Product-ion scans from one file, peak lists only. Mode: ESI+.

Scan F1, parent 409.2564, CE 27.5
54.9564 28
67.9818 22
91.9074 27
93.9699 30
101.9346 29
257.0449 54
382.9734 28
383.3237 25
409.2568 999

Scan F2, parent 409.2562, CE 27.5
64.0516 8
320.7950 8
368.1447 14
409.2560 999

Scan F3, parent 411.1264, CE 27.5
63.8909 15
123.0438 69
136.0956 17
139.0384 35
147.0442 24
151.0378 19
155.0314 15
161.0590 30
163.0382 130
194.1465 15
207.0646 29
242.2398 15
245.0420 15
247.0590 15
259.0606 104
273.0747 110
279.1195 28
411.1219 999

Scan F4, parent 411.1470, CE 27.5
217.0682 999
235.0645 50
277.0769 69

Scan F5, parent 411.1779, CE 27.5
86.9805 13
91.0548 24
219.0167 18
237.0272 19
258.0030 15
345.9576 13
351.1649 14
411.1766 999

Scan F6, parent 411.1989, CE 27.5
249.1463 11
411.1987 999

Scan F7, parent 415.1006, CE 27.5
70.0583 16
75.1104 19
98.9759 39
137.0600 297
200.0519 42
219.0161 20
227.0682 27
234.9901 75
251.7772 17
318.0787 36
415.1035 999

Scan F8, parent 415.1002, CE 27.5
51.0638 15
58.9926 20
98.9760 22
174.9907 46
193.0022 34
214.1234 20
231.1116 19
236.0653 22
267.7935 21
279.0757 36
295.0328 26
318.1074 32
325.0428 25
397.1049 35
415.1003 999

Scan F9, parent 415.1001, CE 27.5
70.0656 25
84.0447 22
85.0291 40
101.0599 31
101.0710 28
123.0443 22
125.0713 30
127.0387 25
137.0595 35
147.0443 26
148.1398 18
183.9527 20
191.9548 19
220.9185 23
246.0762 44
263.1026 41
391.0566 21
415.1002 999

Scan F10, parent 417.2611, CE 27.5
79.0550 9
91.0538 11
241.7655 9
335.1889 13
417.2612 999

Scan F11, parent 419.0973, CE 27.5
73.0292 74
287.0547 999

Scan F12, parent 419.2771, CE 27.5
63.0106 7
95.0861 13
133.1010 11
145.1009 8
178.8475 7
419.2766 999

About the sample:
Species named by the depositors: Taxus wallichiana var. chinensis
Instrument: Q Exactive
Study: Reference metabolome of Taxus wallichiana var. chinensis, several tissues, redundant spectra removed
